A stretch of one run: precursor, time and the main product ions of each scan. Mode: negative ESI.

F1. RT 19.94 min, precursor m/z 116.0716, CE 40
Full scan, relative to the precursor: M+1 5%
116.072;999
114.492;14
104.099;13
100.125;13
57.697;11
53.137;11
59.299;10
69.586;10

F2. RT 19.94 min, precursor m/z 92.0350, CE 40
92.035;999
62.974;21
80.502;18
58.384;18
60.261;16

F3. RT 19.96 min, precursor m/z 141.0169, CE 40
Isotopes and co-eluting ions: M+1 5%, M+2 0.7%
59.014;999

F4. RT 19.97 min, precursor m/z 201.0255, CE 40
59.014;999
157.036;93
201.026;35

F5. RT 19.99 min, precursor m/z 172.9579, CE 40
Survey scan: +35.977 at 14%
154.947;999
131.083;96
136.937;55
76.970;40
172.958;31

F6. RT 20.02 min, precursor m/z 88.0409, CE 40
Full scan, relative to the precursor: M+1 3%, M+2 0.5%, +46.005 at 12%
88.041;999
61.562;19
65.391;18
57.364;15

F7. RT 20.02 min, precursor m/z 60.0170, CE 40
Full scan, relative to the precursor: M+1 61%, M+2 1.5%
60.017;999

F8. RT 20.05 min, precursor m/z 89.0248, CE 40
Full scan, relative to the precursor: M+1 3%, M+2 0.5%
89.025;999
55.164;23
54.060;19

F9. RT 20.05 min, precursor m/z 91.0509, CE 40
91.051;999
66.018;10
66.939;9
67.011;9

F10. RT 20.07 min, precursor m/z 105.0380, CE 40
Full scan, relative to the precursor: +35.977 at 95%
76.040;999
61.020;454
105.038;442
61.961;34

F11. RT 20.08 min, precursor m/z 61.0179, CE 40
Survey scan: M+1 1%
61.018;999
61.020;197
60.993;31

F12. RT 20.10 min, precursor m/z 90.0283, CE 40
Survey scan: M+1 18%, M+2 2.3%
90.028;999
72.017;24
64.441;20
84.603;19
83.443;18
77.777;18
76.549;17

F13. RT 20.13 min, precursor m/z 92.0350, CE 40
92.035;999
74.024;25
79.980;18
65.090;18

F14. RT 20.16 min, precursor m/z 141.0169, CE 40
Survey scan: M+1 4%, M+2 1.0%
59.014;999

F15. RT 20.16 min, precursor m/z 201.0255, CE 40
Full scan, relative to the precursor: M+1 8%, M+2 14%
59.014;999
157.036;103
201.026;33

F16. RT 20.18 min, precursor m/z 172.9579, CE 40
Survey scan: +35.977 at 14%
154.947;999
131.083;74
136.937;56
76.970;40
172.958;27

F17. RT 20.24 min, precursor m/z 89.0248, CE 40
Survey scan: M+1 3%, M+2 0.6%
89.025;999
71.014;28
73.063;24
76.624;24
56.598;21
67.836;21
60.364;20

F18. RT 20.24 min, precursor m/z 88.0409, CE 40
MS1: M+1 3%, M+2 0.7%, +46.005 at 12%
88.041;999
86.289;17
64.441;16
79.099;15
57.770;13
58.009;13
50.336;12
59.667;11

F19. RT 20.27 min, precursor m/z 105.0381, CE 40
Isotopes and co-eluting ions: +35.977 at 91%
76.040;999
61.020;448
105.038;443
90.107;29

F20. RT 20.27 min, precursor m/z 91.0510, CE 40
91.051;999
78.047;10
60.989;10

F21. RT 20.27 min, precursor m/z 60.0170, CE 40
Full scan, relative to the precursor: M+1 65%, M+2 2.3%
60.017;999

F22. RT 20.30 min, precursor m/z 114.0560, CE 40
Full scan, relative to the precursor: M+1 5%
114.056;999
68.051;13

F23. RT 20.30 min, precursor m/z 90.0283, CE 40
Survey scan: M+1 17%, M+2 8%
90.028;999
72.017;33
59.385;19
72.349;18
64.836;18
64.637;17
73.866;16
57.338;15

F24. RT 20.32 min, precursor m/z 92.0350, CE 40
92.035;999
84.131;19
90.020;19
69.235;18
50.056;16

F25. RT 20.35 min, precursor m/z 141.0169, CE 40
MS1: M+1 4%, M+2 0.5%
59.014;999

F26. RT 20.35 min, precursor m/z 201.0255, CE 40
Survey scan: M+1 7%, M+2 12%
59.014;999
157.036;92
201.026;35

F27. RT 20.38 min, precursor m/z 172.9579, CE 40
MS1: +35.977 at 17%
154.947;999
136.937;67
76.970;40
131.083;29
172.958;29

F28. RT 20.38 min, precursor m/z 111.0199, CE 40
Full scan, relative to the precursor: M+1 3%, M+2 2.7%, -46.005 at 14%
111.020;999
80.908;15
96.105;15

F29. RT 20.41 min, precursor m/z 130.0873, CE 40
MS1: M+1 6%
130.087;999
99.048;23

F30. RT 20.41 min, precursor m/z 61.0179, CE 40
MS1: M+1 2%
61.018;999
61.020;174
52.029;6

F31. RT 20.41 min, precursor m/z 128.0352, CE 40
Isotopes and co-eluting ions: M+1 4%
128.035;999
84.046;12
57.049;9

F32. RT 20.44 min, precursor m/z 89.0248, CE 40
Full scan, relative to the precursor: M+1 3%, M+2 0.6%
89.025;999
83.669;18
82.113;18
58.288;17
50.936;17

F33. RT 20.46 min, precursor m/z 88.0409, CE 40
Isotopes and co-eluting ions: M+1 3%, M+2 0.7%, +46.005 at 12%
88.041;999
66.887;17
51.269;15
65.854;14

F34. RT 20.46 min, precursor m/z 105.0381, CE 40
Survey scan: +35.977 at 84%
76.040;999
61.020;428
105.038;396
60.013;22

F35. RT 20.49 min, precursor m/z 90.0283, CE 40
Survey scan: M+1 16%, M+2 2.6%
90.028;999
72.017;29
81.098;17
58.915;14

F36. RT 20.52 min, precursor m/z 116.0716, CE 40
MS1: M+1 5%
116.072;999
85.014;29
54.912;26
103.422;25

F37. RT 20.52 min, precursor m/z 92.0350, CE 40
92.035;999
57.202;20
83.248;19
72.820;17
74.024;17
60.431;17
62.539;16
52.886;15
51.666;14

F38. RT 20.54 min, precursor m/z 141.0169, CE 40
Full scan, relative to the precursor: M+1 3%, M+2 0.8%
59.014;999

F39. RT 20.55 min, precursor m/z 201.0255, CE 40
59.014;999
157.036;87
201.025;35

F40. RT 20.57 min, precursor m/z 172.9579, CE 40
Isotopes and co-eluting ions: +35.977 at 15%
154.947;999
136.937;62
76.970;37
172.958;28

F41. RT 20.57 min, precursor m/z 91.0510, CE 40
91.051;999
60.714;12
61.558;11
67.318;11
86.629;11
83.218;10
60.441;10

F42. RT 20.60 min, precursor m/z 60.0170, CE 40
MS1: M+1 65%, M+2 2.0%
60.017;999

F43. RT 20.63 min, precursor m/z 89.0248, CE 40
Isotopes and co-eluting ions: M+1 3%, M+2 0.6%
89.025;999
56.984;32
63.891;31
50.905;29

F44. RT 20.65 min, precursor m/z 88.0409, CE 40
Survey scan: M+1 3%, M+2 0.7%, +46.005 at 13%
88.041;999
71.014;14
51.045;14
75.402;13
72.426;13
71.678;12

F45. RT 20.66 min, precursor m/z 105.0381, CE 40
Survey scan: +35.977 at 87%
76.040;999
105.038;428
61.020;355
58.029;30

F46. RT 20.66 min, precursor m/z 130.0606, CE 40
130.061;999
99.047;921
112.050;312
84.082;204
88.041;160

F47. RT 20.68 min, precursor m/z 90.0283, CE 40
90.028;999
72.017;31
80.021;15
63.640;13

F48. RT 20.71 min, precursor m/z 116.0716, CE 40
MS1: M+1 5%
116.072;999
90.914;17
78.921;13
70.802;12

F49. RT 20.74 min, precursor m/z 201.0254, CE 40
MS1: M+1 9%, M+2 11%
59.014;999
157.036;98
201.026;35

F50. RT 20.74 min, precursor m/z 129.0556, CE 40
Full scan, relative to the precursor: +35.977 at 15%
129.056;999
98.044;280
99.048;119
111.046;69

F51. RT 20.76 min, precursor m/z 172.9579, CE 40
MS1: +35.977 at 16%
154.948;999
136.937;81
76.970;53

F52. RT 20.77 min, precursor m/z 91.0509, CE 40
91.051;999
74.024;13
73.091;11
54.905;11
65.966;10

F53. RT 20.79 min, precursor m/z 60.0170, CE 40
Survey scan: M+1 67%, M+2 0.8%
60.017;999

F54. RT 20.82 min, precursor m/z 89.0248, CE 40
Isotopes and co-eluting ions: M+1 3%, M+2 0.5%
89.025;999
87.009;31
69.035;26
70.590;25

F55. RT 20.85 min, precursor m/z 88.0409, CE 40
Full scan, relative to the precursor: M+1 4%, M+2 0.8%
88.041;999
77.737;15
76.962;13
60.941;13
60.882;12

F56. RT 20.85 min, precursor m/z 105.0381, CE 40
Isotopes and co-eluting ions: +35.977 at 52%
76.040;999
61.020;438
105.038;408
60.013;24

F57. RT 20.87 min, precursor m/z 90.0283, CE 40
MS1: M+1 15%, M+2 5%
90.028;999
72.017;28
54.952;14
77.098;13

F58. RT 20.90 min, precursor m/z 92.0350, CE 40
92.035;999
90.019;30
68.048;21
63.260;19

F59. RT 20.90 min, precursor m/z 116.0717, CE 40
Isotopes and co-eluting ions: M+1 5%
116.072;999
105.498;12
63.748;11
94.415;10

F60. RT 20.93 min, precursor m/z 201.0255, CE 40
59.014;999
157.036;101
201.025;33

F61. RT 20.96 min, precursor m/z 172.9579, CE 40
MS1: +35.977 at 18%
154.947;999
136.937;63
76.970;32
172.958;27

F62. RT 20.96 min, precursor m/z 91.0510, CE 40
91.051;999
71.836;14
58.374;13
56.222;13
61.723;13
54.559;12
63.214;11
57.356;10

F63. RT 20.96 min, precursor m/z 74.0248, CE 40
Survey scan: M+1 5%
74.025;999
66.758;18
57.975;14
50.931;13

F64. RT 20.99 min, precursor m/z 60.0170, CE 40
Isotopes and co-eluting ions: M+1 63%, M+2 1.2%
60.017;999

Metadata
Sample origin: Mus musculus
Mass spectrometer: Thermo Q Exactive Orbitrap
Sample: material: embryonic stem cell derived eye organoids; genotype: wild type; strain: Rx-GFP knock-in EB5 embryonic stem cell line; extract: 80% methanol; treatment: none (no isotopic labeling)
Study: Natural abundance of isotopic metabolite detection in mouse eye orgnaoids.
Repository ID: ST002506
